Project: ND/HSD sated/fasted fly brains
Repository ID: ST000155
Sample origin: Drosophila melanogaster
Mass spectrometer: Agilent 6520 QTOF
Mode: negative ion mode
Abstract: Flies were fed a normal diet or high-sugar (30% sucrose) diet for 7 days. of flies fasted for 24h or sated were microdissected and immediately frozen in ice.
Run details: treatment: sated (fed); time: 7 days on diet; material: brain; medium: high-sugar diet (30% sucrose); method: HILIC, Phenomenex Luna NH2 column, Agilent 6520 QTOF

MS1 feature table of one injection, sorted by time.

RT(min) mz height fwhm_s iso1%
12.23 127.001 8.1e2 28 -
12.23 376.903 7.4e2 7 -
12.23 458.905 6.6e2 8 -
12.27 263.011 1.8e3 41 -
12.27 280.969 1.8e3 36 -
12.27 193.052 6.9e2 16 -
12.28 344.941 1.5e3 16 -
12.28 427.015 1.2e3 13 -
12.28 320.905 9.0e2 11 -
12.28 224.933 8.0e2 23 -
12.28 512.833 8.0e2 30 -
12.28 516.950 7.4e2 22 -
12.28 492.810 6.9e2 13 -
12.28 164.038 6.6e2 8 -
12.30 328.899 1.4e3 33 -
12.30 288.891 1.1e3 13 -
12.30 710.968 8.6e2 12 44
12.30 264.924 8.2e2 18 -
12.30 254.902 7.2e2 13 -
12.32 408.830 8.8e2 32 -
12.33 238.955 9.8e2 28 -
12.33 183.004 9.5e2 35 -
12.33 368.837 7.5e2 10 -
12.33 534.810 7.2e2 37 -
12.33 257.045 7.0e2 24 -
12.33 416.892 6.6e2 10 -
12.35 540.812 7.0e2 16 -
12.35 440.942 6.5e2 12 -
12.37 392.854 1.2e3 32 -
12.37 238.890 1.2e3 8 -
12.37 402.819 8.4e2 7 -
12.37 227.201 8.0e2 25 -
12.37 516.792 7.9e2 12 -
12.37 280.897 7.1e2 16 -
12.38 492.989 1.0e3 38 -
12.40 164.974 1.2e3 26 -
12.40 174.921 8.8e2 15 -
12.42 427.013 1.1e3 13 -
12.42 612.793 6.3e2 20 -
12.43 328.895 1.1e3 35 -
12.43 386.850 7.0e2 9 -
12.43 540.823 6.9e2 25 -
12.43 214.925 6.8e2 6 -
12.47 354.860 1.3e3 37 -
12.47 306.858 9.7e2 14 -
12.47 340.992 9.7e2 30 -
12.47 178.980 9.5e2 10 -
12.47 302.949 9.3e2 49 -
12.47 384.950 7.2e2 38 -
12.48 310.931 1.6e3 38 -
12.48 594.778 6.8e2 21 -
12.50 136.935 1.3e3 27 -
12.50 288.894 1.1e3 7 -
12.50 358.944 1.1e3 37 -
12.50 392.931 1.0e3 12 -
12.50 956.981 8.6e2 7 -
12.52 458.827 1.0e3 36 -
12.52 199.169 6.5e2 14 -
12.55 230.923 1.4e3 20 -
12.55 456.843 6.7e2 14 -
12.57 258.985 1.6e3 52 -
12.58 286.901 2.0e3 16 -
12.60 344.861 9.2e2 13 -
12.60 336.903 8.3e2 7 -
12.60 440.870 8.3e2 28 -
12.60 288.898 8.2e2 5 -
12.60 562.796 6.8e2 22 -
12.63 400.866 1.7e3 62 -
12.63 336.957 7.8e2 24 -
12.63 183.006 6.9e2 18 -
12.65 310.879 1.3e3 10 -
12.65 556.794 6.9e2 20 -
12.67 276.941 1.9e3 65 -
12.67 220.944 7.6e2 25 -
12.68 177.984 1.3e3 62 -
12.68 230.924 1.2e3 22 -
12.68 262.944 1.0e3 13 -
12.68 376.903 8.9e2 21 -
12.68 506.827 8.8e2 19 -
12.68 434.856 8.6e2 61 -
12.68 143.022 6.8e2 14 -
12.70 158.951 8.3e2 23 -
12.70 216.922 7.0e2 10 -
12.72 285.097 6.3e2 19 -
12.73 304.933 8.4e2 10 -
12.73 162.962 7.8e2 65 -
12.75 280.971 1.3e3 9 -
12.77 222.930 1.1e3 12 -
12.77 344.956 9.2e2 20 -
12.77 258.923 7.0e2 12 -
12.78 416.842 1.1e3 27 -
12.80 164.970 1.1e3 22 -
12.80 180.946 1.0e3 5 -
12.80 99.005 7.3e2 16 -
12.80 344.864 7.2e2 31 -
12.82 185.021 2.0e3 14 -
12.82 292.894 6.8e2 27 -
12.83 302.864 6.7e2 8 -
12.83 556.795 6.4e2 11 -
12.87 410.984 7.8e2 13 -
